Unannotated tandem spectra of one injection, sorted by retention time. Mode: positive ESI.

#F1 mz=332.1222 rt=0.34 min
strong (>30%): 119.0176 128.0220 140.0219 153.0294 182.0328 201.0065 205.0536 219.0173 228.0743 265.0573
medium (5-30%): 97.0271 98.9751 110.0127 131.0169 142.0388 143.0025 144.0253 146.0219 152.0230 155.0284 158.9956 161.0281 163.0421 167.0289 169.0424 170.0320 171.0255 175.0415 177.0068 184.0486 187.0268 191.0396 196.0493 214.0593 237.0249 247.0482

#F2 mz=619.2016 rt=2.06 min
strong (>30%): 477.9890 540.0057 558.0168
medium (5-30%): 289.9421 331.9515 351.9605 393.9693 413.9768 415.9731 455.9875 475.9934 541.0081
weak (<5%): 353.9557 457.9863

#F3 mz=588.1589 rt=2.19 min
strong (>30%): 307.0779
medium (5-30%): 185.0409 308.0814
weak (<5%): 145.0265

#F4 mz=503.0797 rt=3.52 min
strong (>30%): 185.0428 319.0447 340.0217 503.0818
medium (5-30%): 320.0482 341.0247 375.0026 393.0112 394.0174 411.0227
weak (<5%): 186.0434 342.0268 419.0394 435.0251

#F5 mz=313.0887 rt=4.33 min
strong (>30%): 108.0438 156.0106 156.0762
medium (5-30%): 92.0495 154.0607 155.0684 157.0137 157.0785 159.0626 173.0585 218.0202 245.1020 311.0792
weak (<5%): 157.0491 230.0735

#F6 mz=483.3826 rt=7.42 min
strong (>30%): 483.3818
medium (5-30%): 109.1009 149.1312 189.1677 191.1824 275.1510 425.3790

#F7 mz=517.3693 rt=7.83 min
strong (>30%): 517.3718
medium (5-30%): 515.2651

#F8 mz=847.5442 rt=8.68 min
strong (>30%): 847.5392
weak (<5%): 184.0722 283.2610 284.2654 661.6041

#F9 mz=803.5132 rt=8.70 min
strong (>30%): 803.5110
medium (5-30%): 184.0714
weak (<5%): 623.5045

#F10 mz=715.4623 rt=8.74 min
strong (>30%): 715.4626
weak (<5%): 184.0713 308.2961

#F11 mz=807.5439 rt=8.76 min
strong (>30%): 807.5447
medium (5-30%): 184.0724 804.5098
weak (<5%): 146.9792 283.2599 284.2595 805.0154 805.5145 806.0177

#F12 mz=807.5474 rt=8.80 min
strong (>30%): 184.0717
medium (5-30%): 146.9807 185.0772 625.5126 804.5234 805.4880 807.5387

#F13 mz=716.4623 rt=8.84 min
strong (>30%): 716.4621
medium (5-30%): 184.0704 308.2911
weak (<5%): 221.1367 283.2598

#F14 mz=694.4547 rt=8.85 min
strong (>30%): 694.4475
medium (5-30%): 691.4958 692.4988
weak (<5%): 133.0849 144.0757 283.2597

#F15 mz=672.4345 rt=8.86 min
strong (>30%): 672.4341
weak (<5%): 89.0617 166.0904 263.2366 283.2640

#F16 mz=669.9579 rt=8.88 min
strong (>30%): 144.0745 152.0043 194.0159 211.0444 377.2147 483.3823

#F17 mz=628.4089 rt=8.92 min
strong (>30%): 628.4084
weak (<5%): 144.0757 168.0385 483.3845

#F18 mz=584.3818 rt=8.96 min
strong (>30%): 584.3810
weak (<5%): 558.0138

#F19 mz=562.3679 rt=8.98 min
strong (>30%): 282.2787 310.3077 562.3697
medium (5-30%): 299.3069 327.3368
weak (<5%): 283.2794 309.3259

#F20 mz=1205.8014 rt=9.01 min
strong (>30%): 439.3571 440.3611
medium (5-30%): 191.1783 203.1786 205.1944 247.1679 249.1841 261.1833 393.3512 441.3637
weak (<5%): 206.1966

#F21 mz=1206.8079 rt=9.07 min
strong (>30%): 205.1936 439.3564
medium (5-30%): 191.1790 203.1791 206.1982 247.1695 249.1825 261.1835 393.3516 440.3597 441.3624
weak (<5%): 192.1815 248.1719

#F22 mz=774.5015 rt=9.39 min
strong (>30%): 184.0712 774.5034
weak (<5%): 185.0747 194.9993 603.5417 772.5881

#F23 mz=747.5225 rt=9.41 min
strong (>30%): 747.5234
medium (5-30%): 184.0727
weak (<5%): 89.0623 133.0809 265.2515 306.2757 308.2914 310.3029 311.2963 312.2963 577.5173 603.5317 604.5408 605.5471 745.4426

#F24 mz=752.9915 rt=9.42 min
strong (>30%): 752.9924
medium (5-30%): 184.0718 313.2722 749.5275
weak (<5%): 133.0833 144.0759 177.1150 261.2168 335.2589 377.2235 421.2408 613.4882 750.0056 750.5347

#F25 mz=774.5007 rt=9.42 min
strong (>30%): 184.0727
medium (5-30%): 185.0766 617.5097 774.5058
weak (<5%): 337.2772 339.2898 604.5370 772.5879

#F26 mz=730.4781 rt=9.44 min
strong (>30%): 730.4778
medium (5-30%): 184.0724
weak (<5%): 144.0733 177.1078 280.2624 298.2736 550.4844 573.4870 602.5217

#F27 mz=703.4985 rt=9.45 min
strong (>30%): 703.4964
medium (5-30%): 603.5341 604.5349
weak (<5%): 133.0859 184.0744 203.0513 577.5229 700.9861

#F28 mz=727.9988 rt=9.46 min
strong (>30%): 184.0736 550.4762 568.4908 601.5268
medium (5-30%): 298.2762 551.4922

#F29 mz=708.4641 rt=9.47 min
strong (>30%): 708.4642

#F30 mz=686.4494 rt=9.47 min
strong (>30%): 686.4502
weak (<5%): 133.0853 210.1118

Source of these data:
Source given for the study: food metagenome
Mass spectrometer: maXis
Preparation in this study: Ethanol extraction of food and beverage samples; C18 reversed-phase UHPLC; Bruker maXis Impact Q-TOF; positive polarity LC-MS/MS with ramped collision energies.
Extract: ethanol
Material: food and beverage
Method: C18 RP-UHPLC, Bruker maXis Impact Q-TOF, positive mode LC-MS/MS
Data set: Global Foodomics dataset 3500
Tags: food
